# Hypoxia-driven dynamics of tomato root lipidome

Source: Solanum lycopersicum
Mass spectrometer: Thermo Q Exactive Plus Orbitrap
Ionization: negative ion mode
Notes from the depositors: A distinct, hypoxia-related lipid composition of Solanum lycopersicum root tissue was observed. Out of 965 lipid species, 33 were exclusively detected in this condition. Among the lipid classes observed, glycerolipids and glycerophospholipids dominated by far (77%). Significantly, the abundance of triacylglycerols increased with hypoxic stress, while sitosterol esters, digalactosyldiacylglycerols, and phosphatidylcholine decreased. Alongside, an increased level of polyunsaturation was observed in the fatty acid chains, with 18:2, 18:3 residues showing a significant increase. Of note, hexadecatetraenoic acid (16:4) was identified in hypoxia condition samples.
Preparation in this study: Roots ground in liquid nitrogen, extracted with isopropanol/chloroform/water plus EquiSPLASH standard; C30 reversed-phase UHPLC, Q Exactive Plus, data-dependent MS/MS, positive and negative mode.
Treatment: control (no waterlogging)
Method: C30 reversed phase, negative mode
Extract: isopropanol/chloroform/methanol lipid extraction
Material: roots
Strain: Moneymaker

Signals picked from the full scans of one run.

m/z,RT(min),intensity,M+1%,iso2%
117.9349,25.39,4.4e5,-,-
112.9803,25.39,2.4e5,-,-
158.9897,25.39,1.2e5,-,-
157.0495,25.40,7.5e4,-,-
336.8554,25.42,1.7e5,14,-
334.8545,25.42,1.4e5,-,-
284.8669,25.42,8.0e4,-,-
332.8548,25.42,7.0e4,-,-
258.9006,25.43,4.0e5,-,-
112.9802,25.43,2.4e5,-,-
210.9157,25.43,1.2e5,-,-
333.8557,25.43,1.2e5,-,-
330.8568,25.43,1.1e5,-,-
259.9005,25.43,8.9e4,14,-
112.9460,25.46,1.9e5,-,-
214.9086,25.46,6.2e4,-,-
146.9221,25.47,1.2e5,-,-
113.0225,25.48,2.2e5,-,-
116.9196,25.49,4.2e5,-,-
280.8981,25.49,1.6e5,16,-
239.0593,25.49,1.0e5,-,-
651.5357,25.49,9.8e4,56,14
313.0784,25.49,6.8e4,-,-
213.9100,25.51,2.2e5,11,-
287.8660,25.51,9.2e4,-,-
319.8726,25.51,8.2e4,-,-
200.8581,25.53,1.5e5,-,-
182.9877,25.53,1.2e5,-,-
335.8559,25.53,9.1e4,-,-
317.0056,25.53,7.6e4,-,-
112.9449,25.58,2.3e5,-,-
212.8490,25.58,2.1e5,-,-
206.8501,25.58,1.3e5,-,-
146.9222,25.58,1.2e5,-,-
214.8458,25.58,6.8e4,-,-
134.8933,25.60,5.7e5,-,-
103.0385,25.60,1.4e5,-,-
882.6954,25.60,8.5e4,56,-
134.8935,25.64,4.1e5,-,-
112.9460,25.65,1.8e5,-,-
146.9222,25.65,1.1e5,-,-
913.7138,25.66,3.2e5,57,18
112.9444,25.67,1.5e5,-,-
113.0228,25.70,2.3e5,-,-
146.9221,25.70,1.1e5,-,-
112.9462,25.72,1.8e5,-,-
887.6980,25.72,1.2e5,55,13
158.9898,25.73,1.1e5,-,-
334.8546,25.75,1.1e5,-,-
330.8568,25.75,9.3e4,-,-
258.9006,25.77,3.5e5,-,-
113.0226,25.77,2.7e5,-,-
112.9799,25.77,2.4e5,-,-
336.8555,25.77,1.6e5,14,45
103.0386,25.77,1.5e5,-,-
333.8557,25.77,1.1e5,-,-
335.8559,25.77,7.9e4,-,-
112.9808,25.80,2.0e5,-,-
200.8581,25.80,1.5e5,-,-
239.0594,25.84,1.6e5,-,-
313.0785,25.84,9.9e4,-,-
165.0398,25.84,8.6e4,-,-
220.8769,25.85,4.4e5,-,-
156.8937,25.85,8.9e4,-,-
186.8871,25.85,8.1e4,-,-
188.8869,25.88,1.2e5,-,-
180.9721,25.89,3.4e5,-,-
218.8773,25.89,2.4e5,-,-
112.9449,25.89,1.7e5,-,-
162.8923,25.89,1.5e5,-,-
293.0491,25.89,1.1e5,-,-
163.8392,25.89,9.7e4,-,-
165.8363,25.89,9.4e4,-,-
170.8323,25.89,8.8e4,-,-
264.9343,25.89,8.6e4,-,-
189.8881,25.89,7.5e4,-,-
183.8970,25.89,7.4e4,-,-
342.8547,25.89,7.0e4,-,-
261.9141,25.91,1.8e5,-,-
190.8875,25.91,1.7e5,-,-
146.9223,25.91,1.4e5,-,-
146.9647,25.91,1.2e5,-,-
260.9161,25.91,1.0e5,-,-
341.8571,25.91,7.8e4,-,-
192.8895,25.91,7.5e4,-,-
161.8929,25.91,6.5e4,-,-
251.8851,25.91,6.2e4,-,-
190.8585,25.93,7.9e4,-,-
241.8562,25.95,9.7e4,-,-
317.0057,25.95,8.5e4,-,-
294.9502,25.97,4.3e5,9,-
280.8982,25.97,3.6e5,10,3
154.9725,25.97,1.2e5,-,-
195.0242,25.97,6.7e4,-,-
112.9461,25.99,1.5e5,-,-
913.7135,25.99,1.3e5,67,28
319.8726,25.99,9.4e4,-,-
243.9527,25.99,8.9e4,-,-
250.1446,25.99,7.6e4,15,-
113.0227,26.00,2.3e5,-,-
